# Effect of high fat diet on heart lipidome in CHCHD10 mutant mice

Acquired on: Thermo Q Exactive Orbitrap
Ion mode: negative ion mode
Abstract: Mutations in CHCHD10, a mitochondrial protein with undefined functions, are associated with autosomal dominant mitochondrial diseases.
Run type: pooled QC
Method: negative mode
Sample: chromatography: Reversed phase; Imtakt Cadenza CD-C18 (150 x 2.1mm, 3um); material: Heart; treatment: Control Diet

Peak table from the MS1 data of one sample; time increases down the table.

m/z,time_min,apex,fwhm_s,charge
1265.9824,22.86,6.9e5,530,-
1451.1730,22.86,6.9e5,11,1
790.5385,22.86,6.8e5,4,-
774.5440,22.86,5.2e5,6,-
581.5259,22.86,5.2e5,4,-
737.9962,22.86,4.8e5,8,-
1451.1327,22.86,4.4e5,10,1
1481.9798,22.86,3.6e5,11,-
859.6912,22.86,1.3e5,10,-
696.9931,22.86,1.3e5,5,-
1393.9071,22.86,1.1e5,8,-
738.4978,22.89,1.7e5,7,-
459.3261,22.89,9.9e4,16,-
1482.9887,22.91,3.4e5,11,-
697.6543,22.93,3.7e5,6,1
833.4730,22.93,2.8e5,15,-
1411.9616,22.93,2.2e5,9,-
801.8066,22.93,2.1e5,6,1
289.0559,22.93,1.5e5,3,-
481.3316,22.93,1.4e5,7,-
453.2871,22.94,1.8e5,45,-
1065.9952,22.94,1.5e5,8,-
1437.9785,22.95,8.9e5,10,1
691.0017,22.95,8.6e5,311,-
481.1617,22.95,1.7e5,63,-
479.1616,22.95,1.5e5,151,-
689.0060,22.95,1.5e5,273,-
1431.9723,22.96,2.5e5,10,1
1552.0151,22.96,2.0e5,22,1
1466.9964,22.96,1.9e5,2,-
740.6768,22.96,1.4e5,7,-
1420.9374,22.96,1.0e5,6,-
790.5392,22.97,4.8e5,3,1
850.5588,22.97,3.7e5,4,-
610.5608,22.97,2.6e5,4,-
854.5916,22.97,1.9e5,5,-
878.5927,22.97,1.9e5,4,-
774.5434,22.97,1.9e5,7,1
666.6393,22.97,1.7e5,6,1
1412.9666,22.97,1.7e5,9,-
582.5290,22.97,1.5e5,4,-
762.5064,22.97,1.4e5,3,-
242.1754,22.97,1.1e5,7,-
480.1627,22.97,9.4e4,4,-
473.2818,22.98,2.1e5,21,1
694.9948,22.99,6.7e5,313,-
1407.9699,23.00,5.7e5,11,1
1373.9484,23.00,2.0e5,9,1
407.2813,23.00,1.1e5,32,-
1546.9800,23.00,8.2e4,12,-
477.1605,23.01,9.8e4,10,-
363.0012,23.02,1.2e5,11,-
762.5063,23.03,1.5e5,4,1
832.6060,23.03,1.4e5,5,1
834.5286,23.03,1.3e5,3,-
746.5132,23.03,1.3e5,3,-
638.5697,23.03,1.2e5,7,-
271.0452,23.03,9.8e4,8,-
802.5616,23.03,9.4e4,6,-
1224.8925,23.06,3.0e5,9,1
1434.9896,23.06,2.8e5,19,-
1466.9706,23.06,1.8e5,5,-
1453.2417,23.06,8.8e4,10,-
1457.9832,23.07,8.1e5,14,1
1198.8772,23.07,6.4e5,8,1
693.6509,23.07,1.5e5,8,-
1566.9642,23.07,1.5e5,63,-
363.2525,23.07,1.2e5,10,-
1452.7548,23.07,1.1e5,10,-
1086.8101,23.07,9.5e4,7,-
725.4939,23.08,4.6e5,9,2
794.6215,23.08,3.0e5,9,-
739.0031,23.08,1.6e5,8,2
793.6140,23.08,1.1e5,3,-
1121.2200,23.08,8.2e4,8,2
478.1627,23.09,8.1e4,3,-
591.6080,23.10,1.2e5,9,1
223.0279,23.10,1.0e5,12,-
1459.9970,23.11,5.5e5,17,-
738.5019,23.11,1.6e5,7,1
239.0590,23.11,8.3e4,3,-
1467.0182,23.12,6.3e5,9,-
1529.0251,23.12,6.2e5,18,1
1433.9850,23.12,3.9e5,17,-
1242.9043,23.12,3.0e5,7,1
1413.9815,23.12,2.0e5,8,1
795.6251,23.12,1.9e5,9,1
1520.9606,23.12,9.5e4,4,-
1439.9958,23.13,4.5e5,10,1
1510.0150,23.13,9.4e4,10,1
379.2688,23.14,7.4e5,285,-
722.6670,23.14,2.5e5,7,1
309.1710,23.14,9.6e4,254,-
710.6659,23.14,8.1e4,5,-
1468.0251,23.15,2.6e5,18,-
680.6555,23.15,1.9e5,7,1
1466.0051,23.16,5.7e5,7,-
843.8540,23.16,1.4e5,11,1
1100.8264,23.17,4.8e5,10,1
1461.0031,23.17,4.2e5,16,-
